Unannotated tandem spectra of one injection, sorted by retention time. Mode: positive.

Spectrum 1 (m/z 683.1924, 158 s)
# mz,Height
683.1970,100
680.1801,13
177.0568,13
207.0636,10
355.1186,8
374.1346,8
617.6837,7
305.0990,6
338.1068,5
178.0649,5
220.0685,5
337.1122,5
134.0368,5
232.0663,5
471.1320,5
249.0582,4
249.0869,4
145.0299,4
135.0463,4
179.0680,4
622.1698,4
422.1710,3

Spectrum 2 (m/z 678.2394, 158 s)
# mz,Height
177.0553,100
373.1273,25
355.1133,24
374.1322,15
145.0307,13
178.0588,10
179.0715,10
175.0407,8
129.0552,8
325.1032,8
321.0992,7
535.1854,7
653.1119,7
161.0608,7
337.0995,6
193.0496,6
517.1740,6
675.3377,5
363.0135,5
137.0605,5
231.0656,5
305.0571,5

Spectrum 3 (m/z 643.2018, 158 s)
# mz,Height
355.1203,100
641.2239,38
325.1042,36
201.0563,32
641.1680,29
356.1214,26
177.0481,24
337.1120,22
127.0401,21
161.0551,20
193.0517,19
273.0808,16
287.0984,16
321.1473,16
326.1108,16
202.0587,16
179.0676,15
287.0598,14
289.0887,13
271.0928,12
554.1672,12
162.0636,12

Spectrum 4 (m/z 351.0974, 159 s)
# mz,Height
310.0698,100
347.0485,55
328.0827,45
273.0739,44
153.0183,35
329.0313,33
85.0295,28
246.0464,24
319.0803,22
259.0441,22
129.0528,21
337.0872,19
201.0032,15
340.0896,14
329.0689,11
188.9896,10
225.0087,10
237.0279,10
330.0355,9
148.0504,8
110.9759,8
311.0241,8

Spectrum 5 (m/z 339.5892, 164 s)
# mz,Height
153.0161,100
337.0947,80
319.0763,76
177.0517,62
129.0514,57
329.0528,45
273.0692,41
281.0695,39
205.0692,37
185.0276,36
292.0748,36
141.0889,35
277.1089,35
145.0452,33
152.0450,33
291.1030,33
134.9575,31
310.0577,31
222.0735,30
288.0322,30
307.1060,30
117.0311,27

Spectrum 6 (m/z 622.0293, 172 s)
# mz,Height
622.0285,100
219.1014,26
317.0650,22
153.0194,8
269.9332,6
540.0009,6
303.0815,5
177.0557,5
413.9728,5
316.9774,5
137.0595,5
254.9214,5
475.9900,4
301.0701,4
351.9565,4
302.0520,4
476.9952,4
558.0020,4
393.9889,4
207.0659,4
304.0568,3
330.1101,3

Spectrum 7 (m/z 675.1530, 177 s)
# mz,Height
675.1541,100
329.0869,12
347.0744,9
353.0269,9
137.0601,5
348.0828,5
273.0717,5
617.1208,5
85.0183,5
231.0565,4
205.0497,3
515.0821,3
207.0673,3
356.1288,3
369.0093,3
473.0665,3
153.0164,3
330.0850,3
355.1161,3
471.0851,3
177.0532,3
489.0901,2

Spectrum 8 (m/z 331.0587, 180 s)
# mz,Height
149.0585,100
317.0662,36
331.0621,17
150.0658,10
318.0726,10
177.0066,10
324.0796,9
323.1263,8
157.0001,8
202.9945,8
216.8798,8
249.1483,8
302.0413,8
250.9357,8
282.9822,8
329.1918,8
151.8430,7
309.1125,7
303.0423,6
309.0589,6
150.0334,6
222.0387,6

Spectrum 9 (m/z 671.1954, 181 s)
# mz,Height
355.1184,100
177.0554,34
201.0548,24
356.1218,18
337.1056,11
325.1115,10
517.1686,10
175.0406,7
265.0831,6
231.0675,6
273.0733,6
499.1467,6
307.0939,5
207.0610,5
247.0741,5
151.0747,5
137.0550,5
518.1709,5
306.0904,5
202.0582,4
274.0790,4
305.0783,4

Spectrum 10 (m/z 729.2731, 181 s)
# mz,Height
339.1256,100
369.1296,88
153.0554,67
341.1385,43
187.0792,37
216.0833,36
167.0703,35
340.1210,34
371.1425,31
179.0695,30
342.1425,27
323.1270,27
209.0787,26
190.0662,25
401.1284,25
199.0750,25
207.0603,25
369.9012,25
281.1172,23
282.0841,21
321.1092,21
279.0963,20

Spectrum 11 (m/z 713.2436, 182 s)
# mz,Height
355.1165,100
337.1084,98
325.1043,29
305.0799,26
201.0541,24
273.0758,21
338.1135,16
517.1705,16
137.0595,16
177.0565,13
339.1213,13
167.0714,13
290.0605,10
518.1696,10
711.2017,10
207.0517,10
554.2593,10
356.1206,9
145.0499,9
233.0632,9
357.1215,9
710.2103,9

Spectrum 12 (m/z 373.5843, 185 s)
# mz,Height
273.0750,100
153.0184,68
147.0443,33
365.0730,24
274.0788,17
203.0210,16
213.0071,10
342.0553,9
237.0262,9
273.0361,9
219.0156,8
226.9881,7
140.9859,7
311.0615,7
109.0342,6
112.9381,6
239.0391,6
275.0780,6
299.0403,6
167.0083,6
305.0530,5
201.0094,5

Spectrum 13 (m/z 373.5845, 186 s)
# mz,Height
273.0764,100
153.0176,47
365.0740,24
203.0197,16
237.0303,12
201.0052,12
147.0444,10
185.0127,8
274.0644,7
124.9899,6
281.0311,6
261.0229,6
129.0530,6
170.9953,5
347.0494,5
98.9765,5
227.0182,5
273.0275,5
239.0208,5
299.0400,5
85.0285,5
231.0201,4

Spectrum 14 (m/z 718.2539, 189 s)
# mz,Height
387.1441,100
209.0812,95
191.0704,68
151.0402,29
210.0842,24
355.1183,16
137.0592,15
388.1472,15
192.0741,15
263.0919,11
223.0491,10
718.2525,8
163.0779,7
329.1338,7
181.0520,7
149.0570,7
167.0708,7
195.0664,7
221.0791,6
177.0565,6
148.0515,5
579.2234,5

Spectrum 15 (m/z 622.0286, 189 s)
# mz,Height
622.0280,100
317.0655,26
339.1277,9
137.0591,8
325.1042,7
540.0009,7
207.0707,6
233.0692,5
477.9935,5
289.9455,5
201.0464,5
357.1361,4
163.0768,4
337.1132,4
393.1038,4
355.1195,4
335.0533,4
338.1148,4
393.9746,4
331.9528,3
605.1277,3
206.0904,3

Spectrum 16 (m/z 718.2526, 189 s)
# mz,Height
209.0813,100
387.1450,62
191.0703,36
210.0841,17
151.0389,16
388.1465,14
355.1164,11
181.0511,9
131.0493,8
137.0590,6
167.0712,6
181.0855,6
718.2546,6
263.0927,6
177.0531,6
205.0842,5
389.1533,4
163.0751,4
330.1048,4
149.0586,4
579.2299,4
192.0727,3

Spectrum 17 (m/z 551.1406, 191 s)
# mz,Height
303.0860,100
153.0179,44
304.0900,19
177.0543,9
551.1432,8
401.0690,6
171.0300,6
151.0736,3
154.0184,3

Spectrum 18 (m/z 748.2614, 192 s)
# mz,Height
209.0807,100
191.0692,53
417.1533,47
181.0501,22
167.0698,16
418.1574,15
263.0959,14
177.0542,12
192.0770,11
182.0507,11
210.0845,10
330.1001,8
385.1233,8
748.2535,8
219.0979,7
355.1135,7
195.0668,7
163.0719,6
155.0707,6
603.1900,6
149.0597,6
417.1017,6

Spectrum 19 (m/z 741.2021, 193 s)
# mz,Height
355.1174,100
337.1084,90
305.0807,48
201.0564,46
177.0554,39
137.0590,28
356.1212,26
325.1016,23
338.1133,21
290.0571,16
207.0628,12
339.1125,11
306.0850,11
277.0813,11
737.2604,10
741.2096,10
739.1810,9
161.0583,9
326.1125,8
739.2631,6
262.0645,6
135.0484,5

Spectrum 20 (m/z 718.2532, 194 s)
# mz,Height
209.0807,100
387.1439,72
191.0706,38
388.1469,15
151.0406,15
355.1140,12
137.0580,10
210.0832,10
223.0422,9
177.0543,8
325.1084,7
263.0955,7
417.1479,7
167.0694,6
181.0496,6
330.0993,6
163.0730,5
205.0863,5
312.0917,4
195.0717,4
149.0614,4
181.0834,4

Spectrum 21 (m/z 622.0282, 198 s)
# mz,Height
622.0292,100
475.9985,10
317.0667,8
540.0084,8
287.9444,6
413.9816,5
393.9674,5
478.0053,5
209.0804,4
207.0668,4
163.0452,4
290.9285,4
315.0856,4
558.0191,3
397.1294,3
303.0977,3
341.8528,3
585.2534,3
247.9306,3
542.5421,3
355.1427,3
143.0446,2

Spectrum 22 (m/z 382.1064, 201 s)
# mz,Height
335.0800,100
219.0218,23
265.0883,21
341.0808,21
325.1143,18
201.0565,16
137.0670,14
225.0061,13
326.0749,12
205.0630,11
294.0916,11
262.0618,11
293.0892,10
363.0623,10
255.0250,10
307.0963,10
326.0422,9
177.0100,8
292.0718,8
127.0379,8
163.0076,7
187.0800,7

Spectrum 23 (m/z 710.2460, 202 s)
# mz,Height
530.1621,100
153.0515,87
468.1335,68
353.1012,53
293.0857,44
501.1488,43
500.1510,42
707.2036,40
530.1204,35
207.0639,33
322.0780,33
512.1657,31
355.1216,30
365.1091,29
154.0582,28
325.1052,25
468.0513,25
305.0857,22
177.0536,20
513.1625,19
379.0988,18
266.0927,17

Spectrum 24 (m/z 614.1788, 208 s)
# mz,Height
287.0929,100
614.1785,77
331.1010,48
449.1400,40
483.1118,39
379.0766,33
288.0936,30
303.0771,28
460.1000,26
433.1513,25
337.1202,24
129.0589,19
445.0825,18
332.0958,18
153.0194,17
304.0584,16
155.0798,16
85.0280,15
147.0459,15
294.1011,15
341.1057,15
486.1049,15

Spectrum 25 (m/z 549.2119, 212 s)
# mz,Height
339.1214,100
340.1271,68
307.0985,60
153.0536,55
209.0863,42
526.9964,39
370.1415,35
337.0993,24
389.1250,20
119.0499,19
154.0572,18
149.0612,17
527.4950,17
161.0608,16
308.1001,15
181.0890,15
187.0748,14
147.0459,14
201.0524,13
133.9834,13
263.0300,13
289.0919,13

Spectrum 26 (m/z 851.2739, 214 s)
# mz,Height
353.0980,100
167.0692,67
325.1107,61
385.1238,60
367.1141,46
201.0545,43
287.0912,39
354.1010,32
641.1823,29
807.9979,29
365.1027,28
355.1151,26
387.1393,24
219.1005,22
547.1913,20
527.1511,19
451.1242,19
127.0406,18
304.0705,17
177.0558,16
623.1955,16
291.0645,16

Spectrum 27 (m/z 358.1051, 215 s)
# mz,Height
335.0892,100
317.0771,60
153.0191,46
326.0836,39
287.0900,28
85.0283,25
219.0180,14
161.0613,14
347.0984,13
343.0481,12
206.9953,12
253.0538,11
147.0585,8
243.0153,8
288.0941,8
129.0568,7
237.0264,7
83.0480,7
344.0574,6
143.0006,6
278.0676,6
325.0382,6

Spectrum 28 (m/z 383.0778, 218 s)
# mz,Height
105.0330,100
383.0741,18
106.0388,17
137.0576,9
313.0794,7
300.9995,7
335.0826,6
381.4612,6
251.0668,5
376.1274,5
105.0108,5
338.0567,5
358.8572,5
349.0738,5
367.1177,5
285.1078,5
305.7821,5
264.0721,4
369.0069,4
105.0981,4
167.0569,4
187.0345,4

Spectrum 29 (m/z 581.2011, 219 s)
# mz,Height
339.0880,100
153.0554,95
371.1121,83
401.1264,41
383.1141,27
340.0904,26
402.1262,22
283.1022,20
311.0995,17
147.0452,15
137.0614,14
372.1135,14
261.0789,13
179.0730,13
353.0998,12
125.0613,11
297.0740,11
167.0708,11
222.0711,11
343.1186,10
373.1189,10
308.0659,10

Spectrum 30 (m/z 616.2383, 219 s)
# mz,Height
401.1189,100
153.0543,90
339.0847,60
371.1141,57
402.1266,29
372.1204,21
137.0592,14
265.0857,13
340.0945,12
310.0835,11
147.0460,11
311.0917,11
337.1106,10
533.6788,10
125.0605,9
383.1166,9
153.0235,9
424.1119,9
241.0793,8
351.1181,8
439.1566,8
339.0284,7

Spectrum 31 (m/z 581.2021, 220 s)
# mz,Height
371.1118,100
339.0844,85
401.1241,67
321.0750,34
353.1062,30
153.0521,26
340.0909,24
351.0909,24
370.0501,22
271.0606,21
177.0697,19
311.0954,19
273.0766,18
207.0659,18
290.0563,18
179.0703,17
383.1178,16
281.0857,16
125.0581,16
355.1945,15
341.0984,15
163.0256,14

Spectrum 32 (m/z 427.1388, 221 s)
# mz,Height
137.0599,100
291.1009,99
323.1291,82
161.0592,46
324.1328,24
199.0694,19
259.0725,19
219.0792,18
248.0781,13
231.0764,12
260.0859,12
292.1104,11
203.0892,10
137.0315,10
202.0758,9
184.0441,9
80.0829,8
161.1106,8
323.0871,8
365.3780,8
394.2408,8
405.1372,8

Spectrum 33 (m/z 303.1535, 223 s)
# mz,Height
303.1514,100
294.1467,8
197.0837,3
265.1082,3
289.1431,3
228.0258,3
171.9960,3
182.0738,3
187.0879,3
281.0116,3
257.1007,2
184.0293,2
280.1589,2
256.1018,2
285.1353,2
137.0593,2
288.1431,2
181.0678,2
188.0858,2
164.9977,2
187.0382,2
149.0505,2

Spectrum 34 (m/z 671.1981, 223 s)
# mz,Height
325.1066,100
337.1057,97
355.1158,83
305.0789,53
137.0596,41
338.1108,26
290.0577,25
201.0519,22
517.1783,19
487.1595,17
307.0952,15
488.1509,13
277.0858,13
266.0951,12
177.0535,11
231.0807,10
249.0943,10
326.1059,10
356.1208,9
608.2664,9
207.0628,9
469.1427,8

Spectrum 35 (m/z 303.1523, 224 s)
# mz,Height
303.1518,100
294.1519,10
288.1475,5
272.1309,3
142.9478,3
233.1136,3
268.1278,3
124.0755,3
281.1507,3
227.1066,3
252.1028,2
156.0253,2
249.1191,2
294.9550,2
257.0350,2
274.1339,2
287.1306,2
198.0966,2
107.0594,2
161.1007,2
210.0177,2
219.1001,2

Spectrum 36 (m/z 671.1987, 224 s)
# mz,Height
337.1088,100
325.1058,99
355.1198,67
201.0562,49
137.0579,34
338.1088,32
305.0813,32
356.1215,23
517.1725,23
487.1630,22
275.0685,20
277.0913,20
518.1660,18
122.0359,18
291.0666,18
307.0999,18
469.1487,18
207.0627,17
264.0824,16
176.0137,15
227.7567,15
337.0523,15

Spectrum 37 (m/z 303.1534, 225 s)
# mz,Height
303.1533,100
294.1431,5
137.0566,4
289.1567,4
178.9430,3
244.1312,3
169.1226,3
288.1483,3
194.9440,2
275.1598,2
209.0608,2
212.0947,2
285.1049,2
211.0959,2
297.1555,2
278.9431,2
144.0584,2
212.0576,2
281.1626,2
204.1188,2
250.0438,2
265.1018,2

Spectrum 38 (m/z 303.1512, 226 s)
# mz,Height
303.1514,100
294.1407,5
265.1045,5
105.0374,4
137.0639,4
263.1298,4
245.0016,4
283.1624,4
257.0791,3
285.9062,3
288.1493,3
276.1320,3
241.1333,3
232.0743,3
81.0311,3
143.0008,2
178.0835,2
266.1089,2
250.9919,2
253.1231,2
285.2205,2
277.0916,2

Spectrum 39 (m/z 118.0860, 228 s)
# mz,Height
118.0876,100
115.5018,11

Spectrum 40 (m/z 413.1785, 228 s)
# mz,Height
413.1753,100
227.0844,13
187.0942,11
137.0581,9
212.9964,7
211.0809,6
209.0257,5
215.0208,5
248.9656,5
338.9176,5
400.2427,5
364.1212,4
392.9068,4
274.0915,4
351.1248,4
209.0686,4
316.8801,4
162.0711,3
219.0687,3
339.1758,3
394.8844,3
167.0699,3

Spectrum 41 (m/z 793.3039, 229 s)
# mz,Height
341.1416,100
339.1200,39
153.0526,37
337.1040,30
371.1460,25
342.1380,23
369.1272,20
353.1364,20
167.0690,18
175.0740,18
325.1034,17
300.1048,16
309.1062,16
413.1642,15
321.1103,15
383.1502,14
289.0836,13
279.0987,12
347.1411,12
260.0898,12
550.0645,12
181.0849,12

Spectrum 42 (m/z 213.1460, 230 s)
# mz,Height
213.1464,100
200.0349,13
171.2003,12
165.0681,7
164.0250,6
196.1381,4

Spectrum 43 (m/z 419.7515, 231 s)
# mz,Height
419.7503,100
346.2123,67
405.7515,48
406.2497,23
346.7050,23
373.0879,22
255.1821,20
363.2060,20
137.1326,19
384.2433,19
343.2187,16
344.1024,15
349.2214,15
241.1537,15
167.0779,14
213.1209,14
253.1649,14
209.0869,13
299.2195,13
350.1064,13
140.1187,13
298.1873,13

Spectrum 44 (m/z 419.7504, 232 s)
# mz,Height
419.7526,100
363.2075,40
297.6896,21
405.7423,20
211.1496,14
346.2170,14
384.2414,14
346.7329,12
235.1619,11
255.1790,10
262.1208,10
298.1924,10
348.7331,9
371.2244,9
301.6814,9
371.0703,9
395.2465,9
183.1474,8
331.2298,8
186.9884,8
376.0341,8
379.6670,8

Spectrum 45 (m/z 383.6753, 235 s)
# mz,Height
383.6760,100
374.6820,15
375.1716,11
218.1115,9
341.0939,8
175.0794,8
287.1220,7
303.0838,7
119.0494,7
317.0668,7
378.1467,7
273.0730,6
295.2018,6
325.1408,6
241.0656,6
233.0628,6
361.1099,6
376.6866,6
107.0477,6
143.0462,6
225.1224,5
345.9980,5

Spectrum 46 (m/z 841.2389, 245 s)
# mz,Height
391.1002,100
838.4937,54
392.1046,21
127.0406,18
841.2506,17
209.0842,14
839.5182,13
433.1247,11
187.0639,10
366.0574,10
205.0462,8
307.0963,7
337.1121,7
417.1539,7
839.4044,7
271.0916,7
388.1461,7
838.0407,7
361.0699,7
602.6946,7
177.0585,6
820.2084,6

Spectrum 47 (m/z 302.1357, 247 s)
# mz,Height
302.1356,100
175.0365,15
300.2881,14
300.1234,14
128.9854,13
149.0928,13
229.0874,13
241.0668,13
206.1414,11
256.9210,11
286.0437,11
257.0843,10
296.0014,10
234.8785,10
157.0789,9
230.0145,9
238.9022,9
89.0231,9
230.9917,8
259.0609,7
280.7031,7

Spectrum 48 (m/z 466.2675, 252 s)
# mz,Height
245.1377,100
431.2282,54
129.0537,17
227.0900,17
111.0428,13
432.2328,13
373.1931,12
267.1133,9
361.1992,8
303.0621,8
149.0578,7
288.1734,7
374.1802,7
303.9583,6
417.1908,6
431.1884,6
227.1335,6
101.0487,6
170.0716,6
433.2513,6
169.0828,5
288.1182,5

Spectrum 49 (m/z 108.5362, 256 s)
# mz,Height
98.5117,100
87.0039,61
105.0154,26
87.5065,16
106.5226,11
106.5922,9

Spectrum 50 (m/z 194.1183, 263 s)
# mz,Height
194.1190,100
190.0074,18
135.0460,16
171.0166,16
177.0951,13
179.0337,11
152.0292,11
149.0241,11
184.0535,11
189.9209,4

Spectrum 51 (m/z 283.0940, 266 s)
# mz,Height
283.0914,100
245.2290,12
257.9492,10
103.0212,9
196.1205,9
265.2306,9
95.0769,8
187.1478,8
163.1507,8
256.2605,7
265.2566,7
111.0802,7
222.1250,7
281.1607,7
244.0990,6
249.1493,5

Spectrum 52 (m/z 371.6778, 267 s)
# mz,Height
371.6767,100
349.6605,13
340.6570,10
307.1528,7
341.1591,6
285.1466,5
362.6707,5
321.1223,4
326.6621,4
281.1303,4
369.1998,4
312.6650,4
132.9895,3
199.2385,3
267.1319,3
339.6649,3
350.1669,3
217.0551,3
257.1172,3
113.1309,3
170.0661,3
285.1170,3

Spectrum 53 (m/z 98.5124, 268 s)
# mz,Height
98.5116,100
77.0212,12
96.0105,12

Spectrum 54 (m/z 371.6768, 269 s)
# mz,Height
371.6766,100
343.0819,71
358.1054,28
315.0851,20
349.6640,20
344.0901,18
171.8644,17
305.1199,16
310.0892,15
341.6648,14
124.9880,14
311.1379,14
312.9353,14
327.3350,14
355.0840,13
356.9572,12
211.0011,12
242.1064,12
285.1410,12
138.0533,12
203.0169,12
292.1245,11

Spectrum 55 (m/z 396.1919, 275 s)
# mz,Height
396.1933,100
387.6802,6
199.1271,3
375.1917,3
382.6809,3
367.1319,3
370.1539,3
374.1823,3
247.1210,3
269.1387,2
378.3625,2
382.1673,2
171.9805,2
122.1070,2
198.1238,2
225.0204,2
382.2079,2
234.1459,2
325.1631,2
332.9434,2
156.9830,2
325.2383,2

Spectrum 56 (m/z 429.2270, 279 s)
# mz,Height
429.2328,100
411.2121,45
159.0802,36
197.0977,32
169.1050,31
393.2094,28
229.1638,26
283.1439,24
305.1875,24
193.1021,22
261.1281,22
187.0726,20
196.0823,18
189.1343,17
247.1108,17
341.2134,17
383.2184,17
396.0752,17
142.0960,17
400.9901,17
97.0287,16
225.1696,16

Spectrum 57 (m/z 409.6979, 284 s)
# mz,Height
409.6989,100
130.0643,10
331.6710,4
360.1829,3
345.1653,3
401.7194,3
86.0989,3
396.2038,3
374.1770,2
395.7194,2
402.7015,2
390.7230,2
344.1819,2
353.6572,2
347.1676,2
249.1193,1
328.0856,1
259.1305,1
352.0475,1
356.8682,1
403.8494,1
270.1118,1

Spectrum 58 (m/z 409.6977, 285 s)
# mz,Height
409.6996,100
130.0654,23
354.6761,14
263.1133,11
283.0034,11
360.6860,11
345.1971,10
149.9052,10
224.0728,9
238.0512,9
333.0342,9
387.6963,9
401.6974,9
126.9462,9
336.1623,9
341.2374,9
344.2134,8
351.0324,8
378.2022,8
396.7101,8
208.9424,8
273.0677,8

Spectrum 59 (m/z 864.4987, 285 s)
# mz,Height
864.5042,100
765.4374,49
581.3081,35
337.1872,34
422.2872,34
267.1528,28
356.1356,27
620.3693,26
307.0899,18
450.2957,18
766.4307,18
177.0517,17
295.1067,16
245.1253,16
592.3853,15
521.3092,15
99.0472,14
283.1833,14
427.2811,14
451.2841,14
266.1481,13
212.1165,13

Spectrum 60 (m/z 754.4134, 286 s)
# mz,Height
754.4086,100
397.2064,52
510.2930,27
227.0987,26
161.1582,17
217.1360,16
751.4066,16
310.1290,15
660.0281,14
607.3365,14
711.9622,14
641.3383,13
155.0781,13
120.0742,12
137.0617,12
191.0888,12
227.0792,12
415.9966,12
166.0918,12
244.1311,12
285.1315,12
548.5911,12

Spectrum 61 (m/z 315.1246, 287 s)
# mz,Height
149.0602,100
203.0572,22
266.1143,13
105.0314,11
251.0804,11
291.9075,11
220.2064,10
232.8589,10
245.1136,10
266.9230,10
170.9277,9
271.1072,9
149.0358,9
141.1254,9
282.0867,8
136.8769,7
135.1205,7
198.9904,7
274.9613,7
297.0830,7
313.2100,7
223.0253,6

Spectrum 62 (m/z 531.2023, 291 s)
# mz,Height
493.1800,100
490.1747,72
477.1866,54
501.1734,49
500.1798,42
499.1818,41
490.6823,37
427.2060,32
510.6888,31
161.0580,27
468.6713,26
499.6858,26
471.2039,25
509.1649,23
490.1275,21
486.6859,19
483.1723,18
313.0793,18
332.0813,17
484.1649,17
494.1686,17
409.2003,14

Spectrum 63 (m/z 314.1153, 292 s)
# mz,Height
149.0602,100
282.0977,24
273.0915,12
268.1029,9
291.0231,7
178.9996,7
209.0488,7
167.0536,7
229.0977,6
251.0566,6
117.0889,6
187.0316,6
220.0985,6
282.3003,6
150.0622,6
228.0605,5
239.1031,5
287.0540,5
150.0297,5
230.0722,5
307.0677,5
132.9246,5

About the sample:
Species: Citrus sinensis
Instrument: maXis 4G
Preparation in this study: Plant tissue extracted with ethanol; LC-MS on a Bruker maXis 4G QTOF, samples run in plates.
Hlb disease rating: 4
Genotype: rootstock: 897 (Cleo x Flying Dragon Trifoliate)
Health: Sick
Material: Budwood
Strain: Ruby Red
Dataset: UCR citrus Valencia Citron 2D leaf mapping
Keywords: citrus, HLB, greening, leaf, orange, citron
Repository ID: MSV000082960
